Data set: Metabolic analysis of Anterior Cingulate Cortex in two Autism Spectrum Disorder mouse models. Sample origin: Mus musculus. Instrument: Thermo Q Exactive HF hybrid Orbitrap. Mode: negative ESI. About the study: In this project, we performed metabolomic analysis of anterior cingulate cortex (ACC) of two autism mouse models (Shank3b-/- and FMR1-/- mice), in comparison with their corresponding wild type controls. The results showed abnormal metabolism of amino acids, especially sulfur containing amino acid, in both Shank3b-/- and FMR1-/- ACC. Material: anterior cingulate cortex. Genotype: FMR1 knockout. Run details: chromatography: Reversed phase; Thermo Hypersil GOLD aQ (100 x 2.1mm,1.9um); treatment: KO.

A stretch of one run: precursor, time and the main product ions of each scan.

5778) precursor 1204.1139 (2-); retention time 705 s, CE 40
mz,intensity
187.8972,153
270.6772,150
302.2775,173
361.5280,144
502.7997,160
819.3195,166
1090.5505,175
1091.5310,173
1194.5898,418
1195.1113,999
1195.5968,573
1204.1019,687
1719.3611,195
1990.3802,164
2088.5640,188

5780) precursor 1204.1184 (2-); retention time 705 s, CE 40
mz,intensity
167.9860,209
272.2525,174
283.7939,196
1091.0469,279
1099.5969,237
1100.5702,341
1180.1107,295
1186.0840,435
1194.6069,958
1195.0989,999
1195.6049,829
1204.1323,943
1902.1693,237

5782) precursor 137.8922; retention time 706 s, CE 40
mz,intensity
69.0485,105
73.0296,104
113.0973,110
137.8922,999

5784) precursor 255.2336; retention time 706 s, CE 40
mz,intensity
63.8078,10
255.2338,999

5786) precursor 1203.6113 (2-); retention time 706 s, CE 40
mz,intensity
187.6711,122
222.1245,154
255.1088,118
430.1787,127
443.0981,123
1090.5586,296
1091.0355,197
1100.0463,193
1168.7804,172
1180.0400,260
1185.6045,189
1186.0936,160
1186.5814,212
1194.6129,851
1195.1033,999
1195.5948,869
1203.6096,579
1384.4340,191

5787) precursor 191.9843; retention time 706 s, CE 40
mz,intensity
51.2903,35
59.0140,999
67.2921,41
69.7412,39
100.7040,36
107.9267,96
117.4048,46
132.0135,51
140.5596,46

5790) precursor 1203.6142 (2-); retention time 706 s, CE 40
mz,intensity
359.7393,86
367.9235,93
507.1085,105
637.0737,130
638.3353,90
813.6128,106
893.6066,95
1054.5182,104
1090.5782,116
1091.0732,136
1099.5707,136
1100.0480,163
1100.5513,205
1111.2687,97
1180.0941,191
1185.5986,173
1186.0901,182
1186.5944,279
1194.6085,728
1195.1078,999
1195.6141,490
1203.6199,579

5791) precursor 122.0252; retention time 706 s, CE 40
mz,intensity
59.0568,138
66.0351,323
94.0303,999
122.0253,862

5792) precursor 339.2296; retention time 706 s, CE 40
mz,intensity
88.1209,191
127.1596,185
133.0233,183
241.7649,177
339.2292,999

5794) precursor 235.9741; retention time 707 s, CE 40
mz,intensity
59.0140,999
191.9844,80
235.9740,42

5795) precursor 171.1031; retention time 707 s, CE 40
mz,intensity
127.1131,76
171.1033,999

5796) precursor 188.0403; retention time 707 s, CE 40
mz,intensity
99.9257,387
101.1326,260
115.9206,525
143.9333,999

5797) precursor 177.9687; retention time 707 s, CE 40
mz,intensity
52.7128,65
53.5951,68
59.0140,999
62.4667,58
63.7344,55
132.3010,74

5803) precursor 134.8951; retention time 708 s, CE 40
mz,intensity
99.9261,61
101.1357,5
134.8951,999

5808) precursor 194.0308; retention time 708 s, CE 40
mz,intensity
59.0139,740
92.9937,441
130.0178,999
132.0127,506
173.0659,453
176.8959,631

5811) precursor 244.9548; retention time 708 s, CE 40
mz,intensity
142.9253,999
143.9252,70
244.9553,481

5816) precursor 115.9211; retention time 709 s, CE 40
mz,intensity
99.9261,405
100.9263,14
115.9210,999

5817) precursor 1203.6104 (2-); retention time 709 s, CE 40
mz,intensity
187.7747,231
273.9812,286
321.7357,213
885.1854,288
983.4626,268
1192.5981,362
1194.5896,617
1195.0945,999
1195.5973,782
1203.6066,396

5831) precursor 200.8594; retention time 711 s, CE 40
mz,intensity
99.9261,999
100.9262,39
200.8598,691

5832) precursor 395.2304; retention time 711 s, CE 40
mz,intensity
57.0812,666
59.0139,999
62.4015,739
67.4912,650
278.9086,762
315.5510,761

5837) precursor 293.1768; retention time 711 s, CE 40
mz,intensity
71.0140,59
104.9477,38
148.0536,40
192.1160,56
205.1255,66
220.1473,506
221.1551,999
222.1598,40
236.1054,625
237.2928,39
293.1761,88

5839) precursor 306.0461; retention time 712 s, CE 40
mz,intensity
83.0164,135
101.1330,172
130.0181,152
131.0144,200
174.0247,999
175.0213,908
288.0346,902
302.2856,135
306.0453,194

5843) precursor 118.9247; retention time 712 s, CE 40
mz,intensity
56.9609,5
99.9258,21
101.9244,45
101.9308,8
118.9247,999

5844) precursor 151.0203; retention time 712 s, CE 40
mz,intensity
50.0644,60
82.0093,62
110.8798,67
118.8996,97
131.0143,999
132.0133,284
136.0169,248
151.0213,68

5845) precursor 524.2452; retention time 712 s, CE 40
mz,intensity
76.9995,881
101.1402,818
105.9463,837
133.0737,857
149.1206,823
151.0681,901
325.2348,999

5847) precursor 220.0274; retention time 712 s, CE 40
mz,intensity
57.0065,19
86.0102,27
87.0194,18
88.0060,53
89.0024,67
117.9288,41
118.9259,24
119.9245,20
126.1035,16
143.9252,53
148.0530,27
176.0204,22
177.1491,19
202.8510,31
205.1237,108
220.0271,999

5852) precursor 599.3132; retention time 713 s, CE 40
mz,intensity
65.9202,476
134.0099,438
168.1160,491
264.0185,457
302.2789,999

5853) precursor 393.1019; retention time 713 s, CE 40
mz,intensity
94.9605,86
99.9263,999
115.9209,147
116.9289,398
142.9246,134
150.0637,82
171.9473,311
180.1504,86
228.2702,101
302.2776,181
302.3096,97
331.0858,90
393.1031,570

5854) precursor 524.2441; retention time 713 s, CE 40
mz,intensity
51.0807,741
52.0353,760
58.0700,776
101.9934,868
129.8987,899
133.9216,902
143.0469,989
170.8558,860
172.9430,999
462.3932,929

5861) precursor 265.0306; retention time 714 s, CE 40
mz,intensity
62.0237,70
131.0146,246
133.0096,999
142.9252,228
221.0240,221
261.7079,66
265.0313,287

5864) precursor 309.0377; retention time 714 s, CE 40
mz,intensity
142.9254,999
149.1222,481
177.0162,487
199.8510,458

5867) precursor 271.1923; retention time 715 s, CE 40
mz,intensity
167.9299,406
209.1916,999
211.9189,293
229.9306,508
253.1814,456

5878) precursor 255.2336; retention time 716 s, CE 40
mz,intensity
255.1678,13
255.2336,999
255.3171,9

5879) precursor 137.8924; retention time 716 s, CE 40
mz,intensity
73.9297,107
80.5715,87
110.0137,100
120.2567,107
120.3725,117
137.8922,999

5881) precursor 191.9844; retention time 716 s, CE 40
mz,intensity
59.0141,999
100.1031,45
107.9267,55
166.9588,48
183.9977,49

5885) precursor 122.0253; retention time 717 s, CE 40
mz,intensity
66.0353,324
94.0301,999
122.0252,806

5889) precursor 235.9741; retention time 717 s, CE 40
mz,intensity
59.0140,999
191.9845,81
235.9741,53

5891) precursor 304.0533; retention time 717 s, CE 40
mz,intensity
52.9595,443
173.0276,941
174.0241,999
203.0311,406
274.8087,410
286.0432,908

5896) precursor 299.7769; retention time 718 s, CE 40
mz,intensity
83.9371,97
125.8464,96
199.8519,999
299.7759,493

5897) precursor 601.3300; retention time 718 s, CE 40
mz,intensity
74.9835,336
85.9339,351
132.9357,328
143.0472,416
198.8443,345
306.0764,999
478.7387,339

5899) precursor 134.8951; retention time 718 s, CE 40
mz,intensity
99.9261,62
134.8951,999

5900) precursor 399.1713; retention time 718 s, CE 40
mz,intensity
80.9603,69
154.9479,999
199.8517,99
202.8602,65
293.9110,66
302.2943,138
386.1929,72

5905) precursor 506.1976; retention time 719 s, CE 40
mz,intensity
97.1015,849
110.0533,722
212.7891,784
242.9819,764
363.8159,999

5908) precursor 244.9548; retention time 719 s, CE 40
mz,intensity
142.9253,999
143.9250,76
244.9554,472

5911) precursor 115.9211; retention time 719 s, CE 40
mz,intensity
99.9261,390
100.9262,12
115.9210,999

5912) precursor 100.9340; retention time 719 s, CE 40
mz,intensity
59.0545,21
61.0520,19
68.9981,19
100.9340,999

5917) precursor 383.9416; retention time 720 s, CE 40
mz,intensity
50.7712,166
59.0140,999
91.8898,157
170.1126,168
207.5560,193

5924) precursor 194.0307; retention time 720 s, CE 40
mz,intensity
59.0139,999
103.0979,455
108.9973,473
130.0179,666
176.8953,998

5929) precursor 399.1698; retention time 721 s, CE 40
mz,intensity
58.7910,69
58.9585,72
82.7072,64
91.8565,74
125.5425,69
154.9478,999
353.5323,83
399.1728,74

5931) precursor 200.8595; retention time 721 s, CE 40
mz,intensity
99.9261,999
100.9261,35
200.8597,680

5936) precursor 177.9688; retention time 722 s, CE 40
mz,intensity
59.0141,999
72.6292,72
73.4706,75

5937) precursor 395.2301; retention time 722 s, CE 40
mz,intensity
68.1973,791
68.7503,802
83.5545,819
87.1296,877
90.2124,999
109.7999,838
164.4912,905
248.4357,823
392.3925,886

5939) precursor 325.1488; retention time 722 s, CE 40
mz,intensity
96.9601,98
101.1366,73
183.0129,261
232.8275,65
325.1471,999

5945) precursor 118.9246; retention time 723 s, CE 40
mz,intensity
99.9259,13
101.9243,49
102.9299,5
118.9246,999

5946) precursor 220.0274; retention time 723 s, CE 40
mz,intensity
87.0070,30
88.0061,32
89.0026,90
94.1200,17
111.9111,18
117.9289,39
118.9252,28
142.9253,22
143.9253,73
172.9361,20
176.0200,24
220.0272,999

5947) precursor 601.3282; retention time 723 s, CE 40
mz,intensity
54.9263,618
94.9814,579
106.9177,541
170.1617,689
306.0775,999
313.9030,746
351.1656,652
361.2055,691

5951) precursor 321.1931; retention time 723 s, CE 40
mz,intensity
61.9630,40
74.9910,64
76.0375,39
76.9704,428
94.9812,84
134.9945,48
136.9731,42
138.8911,40
142.9256,79
150.9895,89
152.9697,43
287.1530,88
303.1831,507
305.1605,70
321.1929,999

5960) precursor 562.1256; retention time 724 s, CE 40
mz,intensity
53.9599,351
90.9235,389
102.0372,349
125.0384,424
163.9513,383
207.8311,423
388.3383,414
472.6779,388
502.1053,999

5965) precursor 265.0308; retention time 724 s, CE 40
mz,intensity
82.9558,65
131.0143,192
133.0096,999
134.0095,90
142.9252,218
177.0365,69
221.0239,282
247.0199,83
265.0315,233

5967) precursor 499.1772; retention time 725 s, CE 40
mz,intensity
101.1313,128
242.2445,135
258.2477,161
391.6555,145
499.1776,999
